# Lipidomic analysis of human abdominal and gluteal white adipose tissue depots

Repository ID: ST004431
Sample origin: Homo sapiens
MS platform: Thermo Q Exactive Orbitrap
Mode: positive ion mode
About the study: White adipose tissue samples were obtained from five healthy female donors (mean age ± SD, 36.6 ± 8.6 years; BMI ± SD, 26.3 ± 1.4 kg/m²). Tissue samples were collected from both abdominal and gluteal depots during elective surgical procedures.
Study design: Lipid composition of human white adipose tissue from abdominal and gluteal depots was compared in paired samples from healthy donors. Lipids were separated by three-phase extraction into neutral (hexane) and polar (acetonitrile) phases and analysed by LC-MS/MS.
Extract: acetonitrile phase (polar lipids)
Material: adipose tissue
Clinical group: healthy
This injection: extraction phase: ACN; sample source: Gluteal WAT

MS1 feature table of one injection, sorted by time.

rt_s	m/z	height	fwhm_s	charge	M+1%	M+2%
1329	869.759	1.2e5	37	1	49	-
1329	830.809	5.2e4	51	-	-	-
1329	504.322	4.4e4	27	-	-	-
1332	845.701	9.0e4	11	-	-	-
1335	371.885	6.3e4	102	-	-	-
1335	426.219	6.2e4	139	-	-	-
1335	833.243	5.0e4	94	-	-	-
1337	352.985	4.4e4	29	-	-	-
1340	615.458	4.9e4	13	-	-	-
1343	838.788	1.4e5	48	1	59	-
1343	846.486	5.4e4	24	-	-	-
1343	402.359	4.9e4	35	-	-	-
1343	341.233	4.4e4	16	-	-	-
1345	843.743	1.2e5	45	1	52	-
1345	648.464	6.4e4	104	-	-	-
1345	643.837	5.8e4	62	-	-	-
1345	787.672	4.8e4	64	-	-	-
1348	852.732	5.1e4	27	-	-	-
1348	341.095	4.3e4	13	-	-	-
1351	930.850	1.7e5	13	1	73	-
1351	935.807	1.7e5	13	1	62	-
1353	450.897	4.6e4	48	-	-	-
1353	319.225	4.5e4	13	-	-	-
1356	794.725	6.0e4	144	-	-	-
1356	489.877	5.9e4	51	-	-	-
1356	330.264	5.9e4	213	-	-	-
1356	760.585	4.5e4	62	-	-	-
1356	703.868	4.5e4	80	-	-	-
1359	528.913	6.0e4	112	-	-	-
1359	638.310	4.9e4	70	-	-	-
1361	468.816	5.5e4	72	-	-	-
1361	381.226	4.4e4	21	-	-	-
1361	352.103	4.2e4	13	-	-	-
1364	601.473	5.0e4	43	-	-	-
1367	925.763	1.2e5	14	1	78	-
1367	370.296	5.5e4	75	-	-	-
1367	263.165	5.0e4	40	-	-	-
1367	335.256	4.5e4	32	-	-	-
1367	852.731	4.2e4	16	-	-	-
1367	281.212	3.8e4	51	-	-	-
1370	846.486	5.5e4	107	-	-	-
1370	289.178	5.4e4	24	-	-	-
1370	379.253	5.4e4	48	-	-	-
1370	453.167	4.7e4	99	-	-	-
1370	585.478	4.6e4	32	-	-	-
1372	879.748	6.0e4	30	-	-	-
1372	894.810	5.8e4	56	-	-	-
1372	615.581	4.7e4	27	-	-	-
1372	416.354	4.5e4	22	-	-	-
1372	820.741	4.2e4	22	-	-	-
1372	575.127	4.0e4	16	-	-	-
1375	810.720	5.0e4	54	-	-	-
1375	670.563	4.8e4	43	-	-	-
1375	913.788	4.4e4	30	-	-	-
1378	698.594	7.5e4	211	-	-	-
1378	606.788	4.7e4	27	-	-	-
1380	899.747	7.6e4	11	-	-	-
1380	548.348	4.7e4	32	-	-	-
1380	761.222	4.6e4	56	-	-	-
1380	687.444	3.8e4	19	-	-	-
1383	729.521	5.0e4	24	-	-	-
1383	601.524	4.9e4	51	-	-	-
1386	582.864	6.7e4	396	-	-	-
1386	396.908	4.2e4	69	-	-	-
1388	923.815	5.0e4	29	-	-	-
1388	820.779	4.8e4	40	-	-	-
1388	291.872	4.8e4	37	-	-	-
1388	260.950	4.7e4	56	-	-	-
1391	418.350	4.1e4	27	-	-	-
1394	557.864	5.9e4	46	-	-	-
1394	627.238	4.8e4	80	-	-	-
1394	409.272	4.8e4	93	-	-	-
1394	862.752	4.7e4	24	-	-	-
1394	301.294	4.2e4	21	-	-	-
1394	372.067	3.9e4	19	-	-	-
1396	852.802	2.5e5	19	1	50	23
1396	857.758	1.8e5	19	1	52	-
1396	575.127	5.3e4	27	-	-	-
1396	816.570	4.9e4	75	-	-	-
1396	416.355	4.3e4	21	-	-	-
1396	298.246	4.2e4	37	-	-	-
1396	810.753	4.0e4	13	-	-	-
1399	460.294	4.7e4	61	-	-	-
1402	271.116	4.4e4	24	-	-	-
1404	303.290	5.0e4	50	-	-	-
1404	341.269	4.5e4	27	-	-	-
1404	726.624	4.4e4	29	-	-	-
1407	311.127	4.7e4	19	-	-	-
1407	464.913	4.7e4	37	-	-	-
1407	797.743	4.4e4	29	-	-	-
1407	853.730	4.2e4	32	-	-	-
1410	476.331	5.3e4	53	-	-	-
1410	898.796	4.7e4	27	-	-	-
1410	263.165	4.6e4	21	-	-	-
1410	729.521	4.4e4	35	-	-	-
1412	341.094	4.8e4	37	-	-	-
1412	454.867	4.6e4	45	-	-	-
1415	270.215	5.3e4	250	-	-	-
1415	319.225	4.5e4	37	-	-	-
1415	286.908	4.0e4	27	-	-	-
1415	500.907	3.8e4	24	-	-	-
1418	855.744	4.8e4	19	-	-	-
1418	610.916	4.0e4	24	-	-	-
1420	531.409	5.1e4	90	-	-	-
1426	311.295	4.7e4	45	-	-	-
1426	548.348	4.3e4	19	-	-	-
1428	325.201	4.7e4	104	-	-	-
1428	298.246	4.5e4	74	-	-	-
1431	626.537	5.3e4	152	-	-	-
1433	601.524	5.1e4	27	-	-	-
1433	376.307	4.4e4	24	-	-	-
1436	335.257	5.7e4	82	-	-	-
1436	417.302	5.5e4	58	-	-	-
1436	699.597	5.3e4	48	-	-	-
1436	409.373	4.4e4	35	-	-	-
1436	593.443	4.3e4	58	-	-	-
1436	281.212	4.2e4	32	-	-	-
1439	911.806	1.2e5	13	-	-	-
1439	585.478	4.9e4	69	-	-	-
1439	353.231	3.8e4	21	-	-	-
1441	906.850	9.9e4	11	1	87	-
1441	475.416	4.4e4	21	-	-	-
1444	372.167	5.1e4	192	-	-	-
1444	326.342	4.8e4	48	-	-	-
1444	329.361	4.7e4	48	-	-	-
1444	767.786	4.7e4	43	-	-	-
1444	633.807	4.7e4	29	-	-	-
1444	537.168	4.3e4	48	-	-	-
1447	264.929	5.0e4	170	-	-	-
1447	879.748	4.7e4	21	-	-	-
1449	341.233	4.8e4	162	-	-	-
1449	624.931	4.1e4	16	-	-	-
1449	502.411	4.1e4	37	-	-	-
1452	344.299	4.3e4	42	-	-	-
1455	263.165	5.1e4	32	-	-	-
1457	880.833	7.5e4	16	-	-	-
1457	660.293	4.5e4	21	-	-	-
1457	306.243	4.3e4	19	-	-	-
1457	267.232	4.1e4	48	-	-	-
1460	849.775	5.2e4	61	-	-	-
1460	600.868	5.0e4	21	-	-	-
1460	303.140	4.6e4	42	-	-	-
1460	582.863	4.5e4	19	-	-	-
1463	761.222	4.9e4	40	-	-	-
1463	336.239	4.7e4	96	-	-	-
1463	454.867	4.2e4	21	-	-	-
1463	550.418	3.8e4	19	-	-	-
1463	588.553	3.8e4	19	-	-	-
1465	450.359	6.6e4	195	-	-	-
1465	392.938	5.6e4	269	-	-	-
1465	307.190	5.5e4	173	-	-	-
1465	638.310	5.2e4	61	-	-	-
1465	687.443	4.9e4	27	-	-	-
1465	357.204	4.8e4	42	-	-	-
1465	460.294	4.6e4	11	-	-	-
1465	575.127	4.6e4	58	-	-	-
1465	810.752	4.3e4	21	-	-	-
1468	629.098	4.3e4	19	-	-	-
1471	372.137	5.0e4	48	-	-	-
1471	409.373	4.4e4	16	-	-	-
1473	286.908	5.0e4	45	-	-	-
1473	478.928	4.7e4	11	-	-	-
1473	409.272	4.5e4	40	-	-	-
1473	476.906	4.2e4	16	-	-	-
1473	329.160	4.2e4	19	-	-	-
1473	400.255	4.1e4	21	-	-	-
1479	532.883	4.5e4	53	-	-	-
1481	331.210	4.0e4	16	-	-	-
1484	557.864	6.2e4	202	-	-	-
1484	504.321	5.5e4	213	-	-	-
1484	698.594	5.3e4	50	-	-	-
1484	516.391	3.9e4	21	-	-	-
1484	460.294	3.8e4	16	-	-	-
1487	862.752	7.7e4	37	-	-	-
1487	891.786	5.8e4	24	-	-	-
1487	402.359	5.6e4	135	-	-	-
1487	272.223	4.3e4	16	-	-	-
1489	624.931	5.0e4	53	-	-	-
1489	810.719	4.8e4	24	-	-	-
1492	703.868	5.3e4	186	-	-	-
1492	255.196	5.0e4	194	-	-	-
1492	298.202	4.3e4	13	-	-	-
1495	838.840	1.6e5	555	-	-	-
1495	964.786	6.2e4	159	-	-	-
1495	464.913	5.7e4	183	-	-	-
1495	415.107	5.1e4	96	-	-	-
1497	582.863	5.2e4	66	-	-	-
1500	369.429	5.1e4	58	-	-	-
1502	601.524	5.5e4	16	-	-	-
1505	311.295	4.4e4	19	-	-	-
1508	894.811	5.2e4	85	-	-	-
1508	679.368	4.6e4	61	-	-	-
1516	643.836	5.9e4	202	-	-	-
1516	701.795	4.4e4	35	-	-	-
1516	267.232	4.4e4	24	-	-	-
1518	358.368	4.9e4	32	-	-	-
1518	304.249	4.4e4	19	-	-	-
1518	347.316	4.0e4	50	-	-	-
1521	820.779	5.8e4	181	-	-	-
1521	852.731	4.8e4	32	-	-	-
